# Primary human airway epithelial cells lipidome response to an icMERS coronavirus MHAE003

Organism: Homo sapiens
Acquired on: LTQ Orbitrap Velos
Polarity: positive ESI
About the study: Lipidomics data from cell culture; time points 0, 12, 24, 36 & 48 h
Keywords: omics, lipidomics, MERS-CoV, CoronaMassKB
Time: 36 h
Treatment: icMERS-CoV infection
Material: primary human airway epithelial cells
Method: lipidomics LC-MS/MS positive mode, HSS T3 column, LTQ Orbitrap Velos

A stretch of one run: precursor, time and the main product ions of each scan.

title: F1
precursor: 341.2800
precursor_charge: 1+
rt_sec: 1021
mz: [121.0527, 123.1281, 127.1697, 138.1608, 183.2062, 183.8780, 214.2739, 280.2633, 281.3428, 285.3138, 299.3608, 309.2430, 323.3874, 324.2528]
abundance: [2, 7, 3, 34, 100, 9, 15, 3, 36, 12, 51, 2, 27, 7]

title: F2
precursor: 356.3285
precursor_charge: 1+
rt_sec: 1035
mz: [198.2548, 227.2873, 246.2900, 268.2397, 282.3125, 293.2980, 296.3175, 300.3304, 303.3258, 320.3710, 321.3305, 338.3743, 339.3200, 340.2055]
abundance: [6, 24, 7, 9, 26, 10, 25, 19, 10, 100, 28, 86, 60, 7]

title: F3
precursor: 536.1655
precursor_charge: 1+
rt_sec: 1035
mz: [149.0449, 167.0554, 221.0840, 223.0635, 225.0427, 239.0937, 281.0512, 299.0619, 326.9655, 341.0183, 344.9764, 355.0696, 359.0286, 415.0364]
abundance: [60, 22, 10, 8, 7, 6, 52, 100, 5, 5, 35, 2, 15, 18]

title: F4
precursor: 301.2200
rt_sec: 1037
mz: [149.1379, 173.2042, 189.1972, 191.2319, 201.1953, 217.1861, 229.2193, 231.2589, 243.2497, 245.2328, 255.3030, 259.2122, 264.1932, 273.2650]
abundance: [35, 33, 30, 19, 100, 56, 26, 30, 41, 59, 40, 36, 31, 52]

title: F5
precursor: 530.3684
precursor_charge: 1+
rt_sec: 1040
mz: [209.2236, 292.2999, 336.3820, 359.3028, 373.2900, 389.4697, 403.3179, 404.4102, 445.2755, 467.4352, 485.4795, 512.5172, 513.4632, 521.8505]
abundance: [13, 9, 21, 12, 100, 14, 15, 35, 8, 15, 93, 23, 15, 13]

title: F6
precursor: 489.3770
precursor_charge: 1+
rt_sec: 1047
mz: [105.0701, 119.0493, 140.1071, 223.1301, 233.1172, 335.2561, 377.2540, 474.3565, 489.3790]
abundance: [73, 8, 7, 3, 2, 5, 42, 2, 100]

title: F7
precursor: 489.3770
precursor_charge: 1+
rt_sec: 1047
mz: [105.0460, 119.0447, 209.2098, 229.1220, 233.1719, 247.1524, 265.1695, 293.1732, 335.3362, 369.2377, 377.3535, 383.2346, 471.4579, 474.5342]
abundance: [7, 5, 4, 9, 9, 4, 5, 22, 8, 21, 100, 24, 9, 4]

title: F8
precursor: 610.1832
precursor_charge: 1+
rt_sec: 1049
mz: [149.0450, 167.0555, 184.0734, 221.0843, 225.0428, 239.0949, 281.0513, 285.0098, 299.0619, 344.9764, 355.0701, 400.9852, 415.0363, 418.9956]
abundance: [47, 16, 6, 50, 6, 33, 26, 99, 48, 17, 100, 20, 9, 19]

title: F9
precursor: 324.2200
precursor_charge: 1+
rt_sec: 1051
mz: [123.1500, 193.0512, 210.2361, 240.2479, 252.2613, 263.8173, 279.3225, 283.2307, 297.3039, 308.0753]
abundance: [20, 9, 8, 6, 4, 11, 56, 4, 5, 100]

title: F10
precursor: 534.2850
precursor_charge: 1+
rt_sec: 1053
mz: [105.0699, 111.0440, 119.0492, 121.0648, 129.0546, 195.0028, 249.1122, 339.2898, 340.2924, 431.3738]
abundance: [100, 3, 15, 4, 3, 13, 24, 3, 3, 2]

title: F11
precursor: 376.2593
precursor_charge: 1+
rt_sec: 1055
mz: [150.1340, 246.1643, 261.2423, 264.2843, 291.3613, 293.3354, 303.2704, 314.3148, 320.3978, 321.3422, 332.4032, 334.2036, 358.4221, 359.3330]
abundance: [4, 4, 4, 4, 3, 34, 6, 3, 8, 5, 7, 10, 100, 32]

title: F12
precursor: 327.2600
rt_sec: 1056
mz: [70.0717, 94.0245, 152.1383, 169.1619, 169.8970, 205.1760, 214.2205, 239.2833, 251.1658, 253.2978, 281.3139, 310.3731]
abundance: [7, 3, 2, 100, 16, 4, 14, 2, 7, 2, 2, 3]

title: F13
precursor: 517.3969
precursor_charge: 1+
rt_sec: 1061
mz: [362.4053, 364.4111, 390.4276, 430.5286, 431.4815, 432.1597, 461.4805, 487.5620, 499.5615, 500.5093]
abundance: [6, 24, 6, 2, 100, 6, 26, 47, 11, 9]

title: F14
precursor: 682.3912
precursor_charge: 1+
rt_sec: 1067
mz: [151.0686, 283.1858, 537.5897, 553.5197, 597.8931, 618.6300, 619.6158, 624.6722, 626.3957, 647.3416, 650.5208, 664.7709, 665.5943, 673.9257]
abundance: [22, 28, 23, 33, 18, 23, 19, 21, 26, 61, 19, 46, 100, 28]

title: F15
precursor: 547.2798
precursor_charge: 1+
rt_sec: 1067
mz: [103.0390, 121.0647, 133.0858, 165.0909, 177.1118, 207.9978, 247.2052, 291.2319, 292.2345, 349.2587, 393.3214, 435.3195, 459.2466, 461.3835]
abundance: [15, 10, 24, 14, 5, 5, 6, 10, 6, 46, 9, 22, 5, 100]

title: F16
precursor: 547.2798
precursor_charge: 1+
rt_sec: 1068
mz: [282.3085, 349.4219, 417.3499, 435.4986, 441.4489, 460.5269, 485.2836, 491.6951, 517.7309, 529.5435, 530.5714]
abundance: [2, 17, 4, 29, 3, 4, 2, 2, 3, 100, 68]

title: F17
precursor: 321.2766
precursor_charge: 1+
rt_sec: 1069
mz: [149.1545, 193.2173, 201.2340, 209.2589, 263.2986, 264.2841, 265.3135]
abundance: [3, 4, 2, 100, 6, 2, 5]

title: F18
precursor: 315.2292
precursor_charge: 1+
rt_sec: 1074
mz: [117.0689, 121.1434, 149.1782, 165.1877, 187.2051, 193.1296, 195.2389, 209.2005, 227.2207, 231.2167, 257.3132, 271.3383, 297.3543, 298.1462]
abundance: [100, 4, 3, 14, 3, 25, 8, 16, 6, 3, 7, 3, 40, 4]

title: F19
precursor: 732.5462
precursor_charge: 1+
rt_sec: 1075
mz: [97.1013, 99.1170, 111.1171, 113.1326, 117.0912, 131.0703, 133.0860, 169.1950, 175.0965, 177.1122, 184.0734, 221.1378, 257.2476]
abundance: [4, 3, 4, 2, 14, 6, 100, 3, 3, 26, 80, 3, 3]

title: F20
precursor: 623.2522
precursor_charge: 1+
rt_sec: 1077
mz: [175.1118, 184.0735, 255.0781, 313.1201, 337.0240, 369.1830, 393.0867, 435.0970, 449.1494, 511.1273, 525.1807, 567.1909, 581.2425, 623.2537]
abundance: [14, 3, 13, 9, 3, 12, 31, 5, 15, 4, 15, 100, 9, 43]

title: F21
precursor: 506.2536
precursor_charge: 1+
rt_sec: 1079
mz: [108.0446, 135.0807, 140.1436, 155.0101, 173.9504, 227.2005, 240.9368, 265.1798, 265.2526, 365.2688, 424.9863, 452.8589, 460.9456, 488.9464]
abundance: [13, 16, 10, 18, 20, 89, 7, 59, 10, 100, 9, 6, 8, 38]

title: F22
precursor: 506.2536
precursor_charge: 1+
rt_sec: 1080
mz: [265.2680, 365.3856, 371.3895, 418.4509, 419.4972, 443.4806, 446.4896, 447.6812, 450.4555, 470.5140, 471.4712, 488.4453, 489.4443, 498.1193]
abundance: [8, 63, 4, 4, 13, 5, 5, 5, 6, 5, 4, 31, 100, 6]

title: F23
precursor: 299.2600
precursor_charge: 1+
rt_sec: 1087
mz: [143.1859, 159.0833, 199.2007, 201.2458, 215.2385, 217.2309, 229.2871, 243.2872, 244.1282, 253.1096, 255.1568, 257.2527, 263.3053, 281.3008]
abundance: [4, 5, 6, 6, 9, 7, 7, 11, 8, 12, 7, 8, 23, 100]

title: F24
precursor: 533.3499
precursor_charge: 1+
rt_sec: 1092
mz: [133.0858, 176.9922, 184.1336, 195.0028, 199.1329, 255.2306, 269.0399, 339.2892, 371.1622, 379.2829, 403.1841, 441.2375, 459.2511, 515.2723]
abundance: [8, 44, 4, 100, 11, 7, 9, 56, 4, 7, 6, 24, 8, 10]

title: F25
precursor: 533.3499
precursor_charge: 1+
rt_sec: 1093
mz: [195.0380, 348.9124, 379.4337, 436.8841, 441.3875, 472.5141, 473.4312, 475.4629, 477.4775, 497.5640, 508.0533, 515.4447, 516.4758, 525.0591]
abundance: [30, 12, 14, 35, 35, 10, 14, 12, 10, 14, 17, 100, 19, 10]

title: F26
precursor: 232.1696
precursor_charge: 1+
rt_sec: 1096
mz: [115.0561, 127.1495, 127.8815, 142.9819, 145.8181, 176.1792, 190.2382, 190.9557, 195.1744, 196.2032, 203.0941, 215.9709]
abundance: [7, 12, 5, 9, 9, 70, 100, 7, 10, 27, 16, 5]

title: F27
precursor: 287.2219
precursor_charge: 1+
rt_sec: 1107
mz: [137.1465, 149.1643, 163.1799, 165.1890, 175.1707, 199.2358, 213.2256, 217.1919, 227.1854, 229.2766, 241.2029, 245.2944, 269.3023, 270.2299]
abundance: [7, 19, 13, 9, 9, 6, 12, 24, 20, 15, 29, 46, 100, 14]

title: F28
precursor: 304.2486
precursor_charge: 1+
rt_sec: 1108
mz: [137.1524, 175.2216, 185.0597, 215.2099, 219.2189, 220.2285, 227.1343, 242.3072, 244.1289, 247.0440, 248.2418, 260.3175, 285.1920, 295.7154]
abundance: [17, 30, 11, 11, 54, 11, 9, 12, 42, 16, 100, 16, 13, 11]

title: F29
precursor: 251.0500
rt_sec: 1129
mz: [123.1522, 138.1828, 139.1012, 149.1366, 154.1669, 167.1898, 175.1554, 179.1806, 191.1572, 194.2350, 195.2313, 205.2341, 233.2381, 234.2258]
abundance: [12, 10, 7, 8, 62, 8, 9, 20, 16, 24, 9, 7, 100, 13]

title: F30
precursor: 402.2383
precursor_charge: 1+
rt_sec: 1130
mz: [265.3255, 286.3534, 300.3598, 318.3104, 339.3085, 342.3713, 344.3480, 357.3843, 367.3594, 370.4129, 373.4575, 383.4611, 384.4064, 385.3712]
abundance: [6, 3, 3, 100, 21, 6, 5, 22, 7, 5, 7, 44, 61, 38]

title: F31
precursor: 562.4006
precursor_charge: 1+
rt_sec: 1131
mz: [433.4186, 454.8638, 475.5182, 477.4575, 488.5010, 495.5041, 496.4720, 502.3948, 517.5745, 527.6790, 530.5845, 544.4400, 545.5125, 553.6127]
abundance: [9, 8, 6, 8, 7, 8, 11, 7, 10, 8, 6, 100, 71, 88]

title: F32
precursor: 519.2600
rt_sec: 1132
mz: [378.4457, 407.4541, 459.3961, 460.3846, 461.4232, 476.4881, 483.4934, 500.5626, 501.5132, 502.4081]
abundance: [6, 4, 100, 61, 3, 2, 9, 4, 10, 3]

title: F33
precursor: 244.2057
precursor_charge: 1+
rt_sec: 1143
mz: [131.1404, 144.1118, 156.1972, 173.0592, 188.1867, 208.2573, 212.0707, 225.1151, 227.2612, 229.9996]
abundance: [2, 4, 8, 4, 2, 5, 2, 4, 100, 2]

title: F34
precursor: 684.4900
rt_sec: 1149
mz: [149.0448, 221.0841, 225.0429, 239.0947, 281.0511, 285.0101, 299.0620, 341.0175, 355.0698, 359.0285, 400.9852, 429.0887, 475.0023, 639.3200]
abundance: [21, 34, 29, 23, 12, 15, 22, 44, 89, 100, 8, 97, 10, 45]

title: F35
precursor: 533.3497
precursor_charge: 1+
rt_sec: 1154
mz: [195.1460, 279.1295, 304.8751, 315.0087, 375.3241, 437.2116, 440.0843, 473.3357, 477.4312, 488.5261, 503.2200, 515.3642, 516.0886, 516.8012]
abundance: [21, 28, 25, 23, 27, 58, 26, 57, 84, 22, 21, 100, 29, 82]

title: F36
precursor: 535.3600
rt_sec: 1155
mz: [402.4795, 438.9152, 446.9987, 475.4385, 476.4301, 477.4850, 490.5937, 491.6002, 499.5636, 503.5639, 516.8938, 517.6518, 518.6122, 526.7583]
abundance: [7, 9, 8, 100, 7, 9, 8, 4, 6, 5, 7, 44, 6, 7]

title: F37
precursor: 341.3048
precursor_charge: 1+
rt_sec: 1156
mz: [123.1171, 135.1060, 138.1609, 155.1001, 197.2433, 219.2273, 219.9998, 239.3028, 257.2680, 285.3115, 299.2591, 323.3781, 324.3648]
abundance: [3, 7, 7, 3, 3, 100, 4, 5, 9, 17, 7, 34, 5]

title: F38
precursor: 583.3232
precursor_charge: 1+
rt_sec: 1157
mz: [102.0907, 123.1170, 155.0104, 171.1379, 199.1688, 281.2477, 297.1248, 313.1192, 341.3044, 421.2083, 454.3020, 498.2575, 526.1844, 527.1892]
abundance: [17, 23, 61, 75, 60, 20, 29, 20, 33, 34, 18, 22, 58, 100]

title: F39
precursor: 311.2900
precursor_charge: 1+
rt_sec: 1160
mz: [95.0999, 97.1285, 111.1385, 123.1609, 127.1117, 137.1507, 149.1635, 151.1779, 165.1892, 179.1721, 191.2346, 205.2624, 233.2965, 293.3436]
abundance: [18, 8, 12, 28, 12, 24, 14, 100, 40, 23, 27, 15, 29, 48]

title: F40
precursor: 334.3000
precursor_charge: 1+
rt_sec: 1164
mz: [83.0887, 113.0914, 131.0848, 139.1761, 184.2065, 194.2075, 219.2428, 246.2015, 250.3036, 252.3095, 278.2966, 302.3350, 316.3658, 317.3839]
abundance: [7, 16, 79, 3, 8, 7, 3, 3, 9, 9, 8, 7, 48, 100]

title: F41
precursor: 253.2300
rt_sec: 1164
mz: [98.1148, 125.1549, 127.1682, 139.1658, 140.1797, 154.1966, 155.2042, 163.2118, 182.1530, 211.2207, 219.0609, 234.2629, 236.2849, 236.9893]
abundance: [6, 7, 8, 46, 34, 48, 11, 4, 4, 17, 4, 7, 100, 16]

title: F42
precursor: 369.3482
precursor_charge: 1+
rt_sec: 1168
mz: [149.1922, 184.2081, 242.8113, 270.8928, 283.3559, 313.3797, 324.7563, 327.2795, 328.2520, 337.3996]
abundance: [18, 20, 10, 16, 14, 40, 48, 100, 16, 10]

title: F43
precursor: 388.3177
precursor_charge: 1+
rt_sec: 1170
mz: [269.2991, 283.2336, 304.2271, 310.2422, 328.3991, 329.3267, 331.2722, 332.2696, 343.2365, 352.4086, 353.3775, 358.2710, 370.4143, 371.3361]
abundance: [10, 5, 5, 5, 7, 7, 13, 42, 25, 13, 14, 4, 64, 100]

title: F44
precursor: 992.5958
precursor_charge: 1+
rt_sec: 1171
mz: [229.2717, 270.2397, 271.1814, 384.7537, 385.3958, 457.4609, 499.1632, 571.5531, 685.6973, 915.7411, 956.8828, 957.8048, 974.4518, 975.7109]
abundance: [13, 21, 100, 15, 22, 12, 20, 13, 21, 18, 21, 82, 16, 19]

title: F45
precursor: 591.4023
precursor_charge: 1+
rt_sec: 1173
mz: [477.7423, 479.5134, 506.5223, 517.5226, 530.8459, 531.5584, 533.4427, 534.2977, 535.5339, 546.7048, 561.5864, 573.6005, 574.5499, 580.1316]
abundance: [3, 11, 7, 3, 2, 7, 100, 2, 2, 3, 3, 16, 30, 3]

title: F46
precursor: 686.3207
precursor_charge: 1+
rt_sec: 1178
mz: [341.2102, 342.0972, 343.1659, 355.1465, 357.3141, 429.2990, 430.3060, 431.2991, 518.5095, 628.5835, 641.5922, 668.0149, 668.8289, 669.6995]
abundance: [17, 9, 14, 11, 14, 50, 39, 100, 9, 13, 51, 13, 29, 94]

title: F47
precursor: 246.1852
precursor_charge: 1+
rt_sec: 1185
mz: [83.0492, 110.0979, 124.1372, 126.1533, 128.1650, 147.1285, 175.2098, 189.2390, 190.2280, 201.1266, 203.2072, 205.2541, 218.2687, 229.2108]
abundance: [4, 9, 19, 6, 4, 9, 28, 68, 55, 8, 10, 7, 32, 100]

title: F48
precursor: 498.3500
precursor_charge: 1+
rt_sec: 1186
mz: [104.1071, 105.1104, 167.9793, 184.0732, 185.0770, 186.0775, 437.2098, 442.2191, 480.3354]
abundance: [51, 16, 3, 100, 38, 31, 2, 5, 12]

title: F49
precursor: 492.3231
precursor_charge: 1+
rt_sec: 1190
mz: [392.7148, 429.4933, 432.4402, 436.5046, 456.3980, 457.5490, 460.5189, 464.5563, 473.5707, 475.4520, 476.1773, 483.7649]
abundance: [3, 5, 3, 7, 2, 5, 3, 5, 3, 100, 3, 5]

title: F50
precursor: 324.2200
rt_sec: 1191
mz: [123.1073, 149.9099, 152.0703, 153.0428, 191.1569, 193.2109, 198.2048, 204.2558, 240.2711, 249.3061, 264.1754, 280.2256, 305.3403, 308.0687]
abundance: [85, 21, 24, 23, 27, 20, 49, 17, 27, 17, 85, 26, 100, 27]

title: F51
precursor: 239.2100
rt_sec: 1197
mz: [125.1423, 133.0978, 140.1737, 141.1496, 197.1992, 203.2574, 221.2737, 222.2814]
abundance: [6, 3, 5, 3, 2, 3, 100, 30]

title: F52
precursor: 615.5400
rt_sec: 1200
mz: [364.4282, 460.6668, 502.6566, 503.6544, 597.6382, 598.6595, 604.5887]
abundance: [4, 6, 10, 100, 2, 4, 3]

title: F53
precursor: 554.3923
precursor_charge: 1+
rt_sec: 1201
mz: [255.0893, 314.2849, 354.3859, 481.3237, 491.4663, 494.5824, 495.4214, 496.4764, 508.4084, 509.4322, 511.3787, 519.4880, 536.5203, 537.5212]
abundance: [10, 15, 8, 8, 9, 7, 7, 100, 11, 9, 62, 9, 15, 40]

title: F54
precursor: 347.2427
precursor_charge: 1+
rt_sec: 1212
mz: [149.0528, 193.0632, 235.1838, 291.2468, 301.3101, 305.3288, 311.3785, 319.3693, 329.3839]
abundance: [2, 2, 20, 100, 3, 3, 3, 9, 46]

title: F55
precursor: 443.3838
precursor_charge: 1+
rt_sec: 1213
mz: [299.2502, 300.2862, 358.3011, 369.4434, 373.4570, 383.3860, 385.4546, 387.4552, 399.8143, 407.6729, 409.3720, 411.4542, 425.5054, 426.4729]
abundance: [20, 10, 6, 8, 7, 12, 19, 22, 7, 11, 7, 9, 100, 24]

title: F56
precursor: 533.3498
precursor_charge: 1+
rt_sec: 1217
mz: [391.4424, 392.3823, 393.4562, 422.4981, 474.8669, 475.4799, 489.5310, 499.4926, 515.7100, 516.6244, 517.5774, 522.8096, 525.2627, 526.0762]
abundance: [29, 37, 100, 21, 14, 39, 18, 12, 17, 45, 24, 20, 14, 17]

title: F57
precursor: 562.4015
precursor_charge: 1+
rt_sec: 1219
mz: [432.7354, 450.4807, 475.4911, 476.5290, 499.5587, 501.5088, 502.4705, 503.5512, 504.5143, 517.5893, 527.5695, 543.6232, 544.5488, 545.5889]
abundance: [17, 22, 34, 21, 46, 16, 22, 27, 23, 30, 22, 42, 100, 52]

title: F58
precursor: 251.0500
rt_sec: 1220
mz: [123.1645, 125.1570, 154.1918, 155.0505, 174.9922, 179.1931, 181.2237, 191.1853, 192.1778, 193.2014, 194.2216, 209.2283, 233.2666, 234.2768]
abundance: [11, 6, 50, 8, 4, 11, 6, 10, 4, 12, 18, 6, 100, 7]

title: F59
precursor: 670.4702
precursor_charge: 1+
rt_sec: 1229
mz: [195.0868, 371.3987, 589.3764, 593.6930, 607.6806, 609.4679, 610.6371, 611.6091, 612.6394, 615.5860, 625.5639, 635.6196, 652.6998, 653.5504]
abundance: [30, 7, 6, 11, 8, 7, 7, 33, 11, 7, 50, 32, 30, 100]

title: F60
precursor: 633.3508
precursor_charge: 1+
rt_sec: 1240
mz: [100.0758, 123.1169, 136.0524, 176.0918, 216.1229, 218.1305, 242.1385, 298.2017, 383.2539, 419.2308, 539.3322, 570.3513, 597.3749, 633.3516]
abundance: [6, 25, 21, 4, 100, 5, 4, 4, 13, 66, 4, 8, 7, 71]

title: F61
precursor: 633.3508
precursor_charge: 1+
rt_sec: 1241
mz: [216.1606, 298.2910, 383.3575, 419.3375, 501.5159, 567.5280, 570.6344, 597.5463, 615.6700]
abundance: [22, 2, 8, 45, 3, 5, 3, 100, 2]

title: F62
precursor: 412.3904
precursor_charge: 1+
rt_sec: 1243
mz: [191.1328, 269.2408, 271.2338, 272.2910, 283.3534, 290.3581, 349.4057, 352.4086, 363.1216, 366.2941, 376.3310, 377.4244, 393.8505, 395.3931]
abundance: [11, 15, 15, 24, 29, 31, 30, 28, 11, 43, 11, 22, 22, 100]

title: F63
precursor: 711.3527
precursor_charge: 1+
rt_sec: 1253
mz: [133.0857, 168.1380, 202.1074, 255.2319, 256.2350, 282.2493, 367.1657, 369.1825, 597.2380, 653.3000, 711.3434]
abundance: [3, 3, 3, 18, 4, 2, 2, 14, 25, 100, 22]

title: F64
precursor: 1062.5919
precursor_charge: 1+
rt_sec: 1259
mz: [594.1049, 681.5527, 806.6666, 857.5094, 929.0090, 977.8044, 981.8309, 983.7830, 1026.8912, 1031.2166, 1033.2142, 1037.5836, 1044.7852, 1045.9071]
abundance: [13, 12, 11, 10, 11, 28, 13, 9, 9, 26, 10, 14, 14, 100]

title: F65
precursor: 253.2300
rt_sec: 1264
mz: [125.1494, 127.1272, 138.1561, 139.1755, 154.1832, 155.1714, 193.2389, 195.1531, 211.1421, 217.2614, 235.2725]
abundance: [5, 2, 32, 11, 12, 3, 4, 16, 10, 4, 100]

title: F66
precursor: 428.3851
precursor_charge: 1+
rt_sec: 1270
mz: [209.1505, 269.3337, 285.1819, 316.3077, 319.0184, 326.2698, 341.2544, 365.3828, 368.4119, 382.4472, 392.4778, 393.4712, 410.4435, 411.3922]
abundance: [9, 12, 100, 7, 37, 8, 19, 51, 14, 10, 14, 8, 88, 87]

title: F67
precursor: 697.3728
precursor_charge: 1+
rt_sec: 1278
mz: [103.0391, 133.0858, 255.2318, 256.2350, 269.2455, 369.1825, 433.1534, 577.5160, 583.2582, 599.5027, 611.3256, 621.3111, 639.3201, 697.3716]
abundance: [10, 5, 21, 8, 7, 41, 12, 5, 14, 5, 54, 5, 100, 29]

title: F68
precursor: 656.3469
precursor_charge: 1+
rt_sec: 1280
mz: [99.0443, 109.1017, 113.0597, 127.0753, 133.0859, 146.9829, 169.1230, 199.1328, 215.1275, 216.1215, 255.2319, 473.3201, 527.3674, 541.3723]
abundance: [6, 5, 4, 7, 5, 4, 6, 100, 29, 5, 10, 7, 11, 9]

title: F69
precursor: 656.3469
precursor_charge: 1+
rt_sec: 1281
mz: [199.1377, 215.2373, 463.4533, 479.4144, 541.5439, 587.6277, 596.5768, 597.5793, 598.6080, 600.5358, 605.5602, 611.6556, 638.6259, 639.5366]
abundance: [14, 10, 23, 8, 6, 7, 6, 14, 7, 10, 15, 13, 14, 100]

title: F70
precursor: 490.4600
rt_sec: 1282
mz: [140.1831, 266.3360, 352.3913, 417.4820, 429.4987, 431.4464, 432.4102, 434.2448, 445.4102, 454.7607, 455.5288, 472.4844, 473.4203, 481.6717]
abundance: [65, 80, 72, 38, 10, 10, 10, 18, 17, 9, 25, 92, 100, 10]

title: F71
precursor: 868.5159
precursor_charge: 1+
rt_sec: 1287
mz: [202.1310, 216.1975, 298.2759, 324.3335, 371.3386, 453.4399, 499.4822, 571.5009, 581.5391, 654.6057, 699.6721, 736.6814, 781.8030, 821.7531]
abundance: [7, 40, 27, 10, 100, 84, 68, 18, 37, 87, 10, 17, 6, 31]

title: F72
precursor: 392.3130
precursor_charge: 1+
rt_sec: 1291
mz: [94.0265, 108.0422, 136.0732, 150.0889, 164.1046, 178.1202, 192.1357, 221.1751, 250.1778, 262.1779, 276.1935, 290.2089, 374.3033, 392.3152]
abundance: [15, 7, 9, 12, 14, 16, 10, 9, 7, 100, 16, 9, 10, 17]

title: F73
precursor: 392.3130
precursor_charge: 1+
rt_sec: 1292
mz: [164.2125, 192.1950, 220.2562, 221.2778, 222.2629, 233.2735, 238.2887, 250.2946, 250.9974, 261.2362, 262.3311, 264.3182, 290.3296, 337.2592]
abundance: [5, 9, 34, 50, 20, 7, 14, 84, 9, 9, 100, 15, 8, 6]

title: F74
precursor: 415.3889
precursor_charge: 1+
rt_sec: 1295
mz: [163.1942, 177.2182, 208.1952, 210.2592, 211.0907, 213.1521, 226.2242, 227.2131, 293.3252, 327.2370, 353.1387, 359.3897, 397.4724, 398.4300]
abundance: [5, 6, 5, 81, 10, 6, 34, 7, 16, 8, 44, 21, 100, 25]

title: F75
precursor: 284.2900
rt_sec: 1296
mz: [121.0903, 148.8869, 150.1793, 153.1747, 182.2283, 191.1862, 202.1968, 239.3023, 241.1866, 255.2205, 267.2935, 267.9837]
abundance: [6, 7, 7, 5, 8, 7, 13, 13, 6, 8, 100, 7]

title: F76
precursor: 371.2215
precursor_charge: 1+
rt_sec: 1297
mz: [287.3437, 315.2734, 315.8963, 329.2644, 353.4370, 355.2499]
abundance: [7, 100, 11, 3, 6, 6]

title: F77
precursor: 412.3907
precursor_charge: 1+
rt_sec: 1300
mz: [269.3209, 283.3383, 312.1712, 328.2043, 336.4106, 349.3823, 350.3766, 352.3800, 353.3796, 367.3962, 370.6597, 393.4243, 394.4743, 395.4115]
abundance: [9, 7, 6, 6, 6, 10, 8, 48, 7, 38, 14, 10, 65, 100]

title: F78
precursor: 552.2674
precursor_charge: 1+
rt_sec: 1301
mz: [168.0625, 184.2060, 441.3957, 468.5299, 484.4474, 489.5749, 494.5294, 496.5182, 506.4199, 507.4600, 509.4337, 533.6768, 534.5251, 535.4949]
abundance: [3, 3, 26, 3, 35, 3, 4, 2, 100, 6, 5, 6, 20, 5]

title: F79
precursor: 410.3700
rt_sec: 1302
mz: [239.2925, 254.1356, 278.3304, 279.3422, 280.3063, 298.3191, 308.3773, 347.1170, 351.4167, 365.3747, 368.4208, 378.3833, 392.4530, 393.4443]
abundance: [5, 5, 5, 8, 9, 4, 7, 9, 7, 24, 6, 4, 100, 33]

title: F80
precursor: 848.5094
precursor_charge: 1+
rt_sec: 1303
mz: [210.2413, 211.1058, 265.2549, 441.4902, 635.5861, 639.6426, 663.9056, 743.9166, 761.7919, 787.9962, 790.8163, 802.9000, 830.7463, 831.8660]
abundance: [100, 3, 4, 3, 13, 40, 9, 3, 7, 6, 6, 5, 13, 100]

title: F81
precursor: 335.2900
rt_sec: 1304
mz: [123.1194, 137.1833, 149.1433, 151.1570, 179.2164, 193.2388, 223.2663, 235.2502, 265.3266, 289.3216, 299.3645, 307.3663, 317.3658, 318.3527]
abundance: [8, 7, 5, 7, 6, 9, 6, 6, 7, 10, 16, 9, 100, 13]

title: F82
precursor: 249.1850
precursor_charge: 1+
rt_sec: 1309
mz: [107.0493, 109.1013, 135.0805, 147.0805, 149.0962, 151.0755, 161.0961, 163.1117, 165.0911, 175.1118, 179.1068, 192.1383, 193.1224, 249.1826]
abundance: [23, 31, 100, 35, 44, 60, 15, 13, 17, 67, 17, 19, 12, 71]

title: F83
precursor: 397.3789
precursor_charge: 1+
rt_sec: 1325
mz: [135.1468, 275.2130, 285.3030, 287.3159, 295.3433, 337.4002, 341.3954, 361.4110, 365.3652, 367.4082, 369.4558, 378.8304, 379.4499, 380.4709]
abundance: [5, 5, 6, 8, 6, 25, 15, 8, 42, 7, 12, 8, 100, 25]

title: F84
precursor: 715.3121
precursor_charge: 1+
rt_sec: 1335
mz: [621.8462, 622.4829, 630.4915, 635.5781, 642.3632, 655.6826, 683.6735, 696.6923, 697.8501, 698.4895, 699.4093, 701.2781, 706.2889]
abundance: [4, 33, 2, 15, 12, 5, 2, 4, 25, 100, 4, 2, 2]

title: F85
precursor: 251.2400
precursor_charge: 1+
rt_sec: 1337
mz: [107.1124, 113.1217, 135.1390, 137.1780, 138.1541, 140.1874, 155.1329, 163.9474, 175.1873, 181.1993, 208.2302, 215.2584, 216.0672, 234.0860]
abundance: [22, 11, 17, 47, 10, 6, 7, 5, 11, 12, 5, 18, 8, 100]

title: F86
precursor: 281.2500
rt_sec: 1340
mz: [123.1639, 125.1002, 137.1533, 138.1679, 139.1847, 141.1806, 163.1474, 169.1851, 193.1753, 198.2101, 204.9654, 206.1937, 238.2821]
abundance: [83, 37, 69, 14, 17, 41, 28, 100, 34, 12, 13, 28, 29]

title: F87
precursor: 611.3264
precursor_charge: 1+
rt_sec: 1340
mz: [177.1639, 181.0260, 243.1509, 285.0100, 313.1205, 331.1308, 355.0702, 356.0710, 369.1830, 377.0915, 387.1933, 433.1541, 555.2656, 611.3270]
abundance: [10, 9, 12, 3, 3, 7, 8, 11, 59, 3, 4, 11, 17, 100]

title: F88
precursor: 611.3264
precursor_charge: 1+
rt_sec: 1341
mz: [331.2081, 355.2003, 356.2200, 369.2955, 370.2462, 372.2845, 377.2350, 387.3362, 433.2971, 526.6625, 555.4299, 578.2559, 593.5234, 594.3990]
abundance: [9, 28, 43, 100, 4, 2, 3, 13, 28, 3, 79, 3, 7, 3]

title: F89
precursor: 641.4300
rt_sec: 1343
mz: [309.3682, 310.3557, 425.9190, 447.8442, 492.2106, 581.5403, 583.5987, 585.4674, 589.0023, 596.6340, 611.1259, 623.5746, 624.6451, 633.1924]
abundance: [80, 8, 3, 5, 3, 6, 3, 3, 2, 3, 3, 9, 5, 100]

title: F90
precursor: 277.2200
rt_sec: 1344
mz: [111.1294, 135.1049, 137.1382, 149.1101, 151.1100, 161.1035, 163.1189, 165.1387, 175.1332, 179.2167, 189.1702, 193.2111, 203.1748, 259.2750]
abundance: [9, 14, 13, 14, 8, 7, 7, 20, 7, 5, 6, 10, 100, 61]

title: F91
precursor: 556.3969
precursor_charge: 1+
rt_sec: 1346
mz: [104.1072, 184.0733, 556.3972]
abundance: [100, 18, 52]
